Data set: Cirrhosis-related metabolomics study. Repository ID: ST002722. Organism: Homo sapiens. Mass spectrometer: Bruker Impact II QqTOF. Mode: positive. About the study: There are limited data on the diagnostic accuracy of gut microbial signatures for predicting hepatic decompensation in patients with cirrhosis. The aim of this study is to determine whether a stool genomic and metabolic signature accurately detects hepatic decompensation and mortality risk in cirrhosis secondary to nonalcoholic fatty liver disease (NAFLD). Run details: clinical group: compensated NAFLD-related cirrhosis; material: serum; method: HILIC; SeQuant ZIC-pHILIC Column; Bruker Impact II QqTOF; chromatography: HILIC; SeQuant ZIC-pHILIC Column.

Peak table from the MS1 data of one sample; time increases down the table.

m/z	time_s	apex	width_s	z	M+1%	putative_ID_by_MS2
205.108	170	6.8e3	12	-	-	C9H17O5+
95.086	170	6.2e3	24	-	-
105.070	170	3.5e3	18	-	-
273.170	173	1.4e5	15	1	16	C14H25O5+
291.180	173	6.2e4	15	1	16	C14H27O6+
255.159	173	3.9e4	15	-	-
308.206	173	1.0e4	15	1	18
271.154	173	9.9e3	15	-	-
289.165	173	4.7e3	15	-	-
378.111	176	1.5e4	27	1	23
133.087	176	5.4e3	15	-	-
331.129	176	5.0e3	18	-	-
195.123	179	1.4e5	15	1	10
165.113	179	1.1e4	15	-	-
212.150	179	5.8e3	12	-	-
89.060	179	4.8e3	15	-	-
177.112	179	2.8e3	15	-	-
259.154	182	2.7e4	15	1	13	C13H23O5+
173.082	182	2.6e4	18	1	9
158.118	182	1.1e4	18	-	-	C8H16NO2+
241.144	182	1.0e4	15	-	-
155.071	182	8.0e3	23	-	-
277.165	182	7.7e3	15	-	-	C13H25O6+
202.144	182	5.1e3	15	-	-
137.061	182	4.9e3	21	-	-
184.134	182	4.4e3	12	-	-	C10H18NO2+
201.160	182	4.3e3	15	-	-
114.092	185	2.2e4	18	1	9
144.103	188	3.2e3	21	-	-	C7H14NO2+
227.128	191	5.0e4	18	1	13
245.139	191	4.7e4	18	1	15	C12H21O5+
192.106	191	3.7e3	15	-	-
280.176	191	3.2e3	15	-	-	C12H26NO6+
132.103	191	2.8e3	74	-	-
263.149	194	1.4e4	18	1	16	C12H23O6+
243.123	194	4.4e3	21	-	-	C12H19O5+
151.097	202	5.4e4	15	1	7
89.060	202	6.5e3	15	-	-
168.124	202	6.1e3	15	-	-
333.144	202	3.1e3	44	-	-
185.129	205	1.6e5	18	1	9
126.092	205	1.4e4	18	-	-	C7H12NO+
125.108	205	5.9e3	18	-	-
143.119	205	3.7e3	15	-	-
146.061	208	3.9e3	15	-	-	C9H8NO+
187.144	208	3.2e3	21	-	-
178.090	211	3.6e3	21	-	-
100.076	214	4.6e4	12	-	-
213.113	214	7.9e3	71	1	15	C11H17O4+
170.118	217	6.6e3	21	-	-	C9H16NO2+
171.102	217	4.4e3	56	-	-
153.092	217	3.7e3	56	-	-
188.129	217	3.7e3	24	-	-
114.067	220	4.5e3	83	-	-
159.066	220	3.3e3	33	-	-
271.166	226	3.1e3	24	-	-
173.129	232	3.5e3	15	-	-	C8H17N2O2+
231.123	238	8.8e3	71	-	-
416.316	238	6.3e3	24	1	36	C26H42NO3+
164.075	238	2.9e3	12	-	-
118.087	241	4.3e3	18	-	-
234.134	241	3.0e3	27	-	-
181.072	244	2.5e4	18	1	8
199.097	244	9.0e3	27	-	-	C10H15O4+
217.107	244	8.6e3	30	-	-
765.535	247	2.7e3	62	-	-
133.053	250	3.9e3	27	-	-
134.061	253	4.4e4	30	1	9
151.087	253	1.1e4	27	-	-
155.082	256	1.9e4	24	1	8
450.322	256	8.2e3	24	1	36
128.071	256	8.1e3	27	-	-
248.070	256	3.5e3	24	-	-
109.076	256	3.1e3	24	-	-
346.122	259	3.1e4	30	1	20
198.059	259	2.5e4	27	1	11	C9H12NO2S+
105.037	259	4.9e3	12	-	-
237.133	259	2.8e3	24	-	-
426.321	259	2.8e3	12	-	-
703.576	262	6.2e3	15	-	-
524.372	265	2.6e4	27	1	28
544.341	265	1.9e4	21	1	34
86.060	265	1.3e4	9	-	-
568.341	265	8.8e3	21	1	34	LPC 22:6, C30H50NO7P [M+H]+
546.356	265	6.4e3	24	1	33
520.341	268	6.6e4	26	1	31
522.356	268	4.9e4	29	1	29
153.067	268	3.3e4	53	-	-	C7H9N2O2+
991.672	268	5.2e3	12	1	54
136.040	268	4.7e3	18	-	-
542.326	268	4.2e3	26	1	33
496.341	271	1.1e5	29	1	30
494.325	274	7.6e3	38	1	35
123.056	277	8.0e3	20	-	-	C6H6N2O [M+H]+
176.071	282	1.1e4	17	1	12
130.066	282	7.5e3	20	1	12
203.092	288	3.5e4	20	1	13	C9H15O5+
185.081	288	2.7e4	23	1	10
220.119	288	1.5e4	20	1	12	C9H18NO5+
167.071	288	4.2e3	26	-	-
